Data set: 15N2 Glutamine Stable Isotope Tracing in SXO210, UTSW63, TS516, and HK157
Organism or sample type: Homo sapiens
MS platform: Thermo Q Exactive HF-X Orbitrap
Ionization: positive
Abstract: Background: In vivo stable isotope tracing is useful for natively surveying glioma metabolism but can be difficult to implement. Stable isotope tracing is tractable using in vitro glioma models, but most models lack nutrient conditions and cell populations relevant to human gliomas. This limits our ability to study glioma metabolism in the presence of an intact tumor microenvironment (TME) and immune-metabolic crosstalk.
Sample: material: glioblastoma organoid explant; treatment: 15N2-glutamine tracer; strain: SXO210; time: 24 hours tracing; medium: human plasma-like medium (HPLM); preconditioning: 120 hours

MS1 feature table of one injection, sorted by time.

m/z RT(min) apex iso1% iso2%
468.388 4.23 7.5e4 - -
233.914 4.23 6.5e4 - -
455.224 4.23 5.3e4 - -
168.067 4.23 4.8e4 - -
213.112 4.23 4.5e4 - -
338.289 4.23 4.2e4 - -
432.236 4.23 3.9e4 - -
816.569 4.25 8.0e4 - -
187.096 4.27 7.8e4 - -
241.203 4.27 5.6e4 - -
150.116 4.29 8.4e4 - -
212.101 4.29 7.3e4 - -
129.066 4.29 6.9e4 - -
113.090 4.29 5.7e4 - -
706.536 4.29 5.4e4 - -
230.211 4.29 4.7e4 - -
448.117 4.29 4.1e4 - -
141.113 4.31 1.5e5 - -
251.048 4.31 1.1e5 - -
132.065 4.31 7.1e4 - -
274.164 4.31 5.0e4 - -
297.159 4.35 6.9e4 - -
246.098 4.35 4.3e4 - -
389.229 4.35 3.9e4 - -
505.219 4.35 3.8e4 - -
136.061 4.37 1.6e6 - -
98.984 4.37 5.5e4 - -
188.128 4.37 4.0e4 - -
125.071 4.39 9.8e5 - -
152.070 4.39 2.7e5 - -
178.124 4.39 7.3e4 - -
380.172 4.39 5.9e4 - -
84.081 4.39 5.4e4 - -
431.382 4.41 6.8e4 - -
615.259 4.41 6.3e4 - -
271.165 4.41 4.3e4 - -
759.569 4.43 9.8e4 - -
733.555 4.43 7.1e4 - -
284.221 4.43 6.9e4 - -
431.084 4.43 6.6e4 - -
150.108 4.43 6.5e4 - -
160.096 4.43 5.5e4 - -
157.097 4.43 4.5e4 - -
858.523 4.43 4.5e4 - -
746.566 4.43 4.2e4 - -
135.114 4.45 8.9e4 - -
399.249 4.45 8.8e4 - -
391.283 4.45 7.9e4 - -
422.183 4.45 5.6e4 - -
512.414 4.45 5.2e4 - -
506.204 4.45 4.8e4 - -
128.081 4.45 4.4e4 - -
179.063 4.45 4.1e4 - -
441.360 4.45 4.0e4 - -
116.107 4.46 3.5e5 - -
182.117 4.46 2.5e5 - -
302.195 4.46 2.4e5 - -
160.113 4.46 1.7e5 - -
166.086 4.46 1.4e5 - -
511.322 4.46 1.3e5 - -
72.081 4.46 9.6e4 - -
249.122 4.46 9.5e4 - -
330.314 4.46 8.1e4 - -
226.216 4.46 8.0e4 - -
200.164 4.46 5.8e4 - -
332.169 4.46 5.7e4 - -
145.985 4.46 4.1e4 - -
372.076 4.48 1.9e5 - -
96.044 4.48 1.4e5 - -
205.118 4.48 1.1e5 - -
268.022 4.48 9.5e4 - -
192.138 4.48 7.8e4 - -
213.094 4.48 6.9e4 - -
75.100 4.48 6.3e4 - -
308.279 4.48 6.1e4 - -
216.159 4.48 4.6e4 - -
121.101 4.48 4.6e4 - -
189.113 4.48 4.6e4 - -
134.125 4.50 1.2e5 - -
300.200 4.50 4.6e4 - -
176.037 4.52 5.3e5 - -
269.100 4.52 4.1e5 11 -
377.144 4.52 3.0e5 - -
137.058 4.52 1.8e5 - -
322.076 4.52 9.7e4 - -
194.997 4.52 9.5e4 - -
136.033 4.52 8.6e4 - -
398.325 4.52 8.6e4 - -
134.109 4.52 7.2e4 - -
119.035 4.52 7.1e4 - -
388.126 4.52 5.4e4 - -
162.112 4.52 5.1e4 - -
148.042 4.54 1.1e6 - -
164.128 4.54 2.0e5 - -
170.096 4.54 7.7e4 - -
479.190 4.54 7.0e4 - -
194.084 4.54 6.9e4 - -
283.174 4.54 6.4e4 - -
144.065 4.54 4.3e4 - -
253.127 4.56 2.3e5 - -
134.121 4.56 2.1e5 - -
268.113 4.56 1.2e5 - -
382.043 4.56 8.4e4 - -
139.987 4.56 8.0e4 - -
318.189 4.56 6.1e4 - -
85.011 4.56 4.8e4 - -
114.090 4.58 5.3e5 - -
270.153 4.58 2.8e5 - -
126.074 4.58 8.8e4 - -
235.080 4.58 4.5e4 - -
114.063 4.60 4.8e5 - -
275.109 4.60 9.1e4 - -
143.081 4.60 7.9e4 - -
542.423 4.60 5.6e4 - -
213.097 4.62 4.2e5 - -
464.141 4.62 2.1e5 - -
128.070 4.62 7.1e4 - -
184.206 4.62 5.7e4 - -
112.050 4.62 5.1e4 - -
218.138 4.64 9.0e5 14 -
85.028 4.64 3.5e5 - -
128.953 4.64 2.1e5 - -
313.142 4.64 1.6e5 - -
313.175 4.64 9.2e4 - -
297.081 4.64 8.3e4 - -
144.101 4.64 7.2e4 - -
403.178 4.64 6.9e4 - -
129.065 4.64 5.7e4 - -
170.117 4.66 7.7e5 14 -
136.048 4.66 7.6e5 - -
188.127 4.66 4.8e5 - -
180.101 4.66 4.2e5 - -
234.133 4.66 3.6e5 - -
152.022 4.66 3.3e5 - -
142.122 4.66 3.1e5 - -
225.196 4.66 1.5e5 - -
284.608 4.66 1.5e5 - -
124.112 4.66 1.3e5 - -
145.133 4.66 1.2e5 - -
214.179 4.66 8.3e4 - -
173.080 4.66 8.1e4 - -
75.100 4.66 6.9e4 - -
452.319 4.66 6.8e4 - -
235.912 4.66 6.4e4 - -
98.060 4.66 5.7e4 - -
86.060 4.68 1.2e6 - -
235.120 4.68 9.1e5 30 -
186.123 4.68 7.0e5 - -
225.199 4.68 3.1e5 - -
301.185 4.68 3.0e5 - -
429.374 4.68 1.4e5 - -
217.013 4.68 1.1e5 - -
112.896 4.68 8.8e4 - -
421.175 4.68 8.5e4 - -
300.470 4.68 8.4e4 - -
125.096 4.68 7.2e4 - -
160.096 4.68 6.1e4 - -
77.847 4.68 5.8e4 - -
182.190 4.68 5.5e4 - -
290.195 4.68 5.5e4 - -
210.109 4.70 2.5e5 - -
615.259 4.70 1.1e5 - -
226.083 4.70 1.0e5 - -
114.387 4.70 8.5e4 - -
166.107 4.70 6.7e4 - -
77.859 4.70 4.6e4 - -
114.044 4.72 4.5e5 - -
188.091 4.72 4.3e5 - -
194.084 4.72 6.6e4 - -
212.152 4.72 6.1e4 - -
212.037 4.72 5.5e4 - -
141.065 4.72 4.9e4 - -
469.232 4.73 1.2e6 29 5
114.069 4.73 6.4e5 - -
325.152 4.73 4.9e5 - -
250.145 4.73 3.3e5 - -
152.047 4.73 2.8e5 - -
314.086 4.73 2.7e5 - -
170.128 4.73 2.1e5 - -
93.044 4.73 2.1e5 - -
309.150 4.73 1.8e5 - -
210.114 4.73 1.8e5 - -
215.069 4.73 1.6e5 - -
114.077 4.73 1.4e5 - -
249.148 4.73 1.2e5 - -
260.148 4.73 5.7e4 - -
388.253 4.73 5.2e4 - -
104.070 4.75 6.7e5 - -
310.146 4.75 3.6e5 - -
212.101 4.75 1.5e5 - -
414.119 4.75 1.4e5 - -
413.123 4.75 1.4e5 - -
114.071 4.75 9.9e4 - -
257.149 4.75 8.3e4 - -
213.098 4.77 6.3e5 - -
625.317 4.77 1.8e5 27 -
641.290 4.77 1.1e5 - -
154.044 4.77 9.5e4 - -
353.115 4.77 9.5e4 - -
107.085 4.77 9.3e4 - -
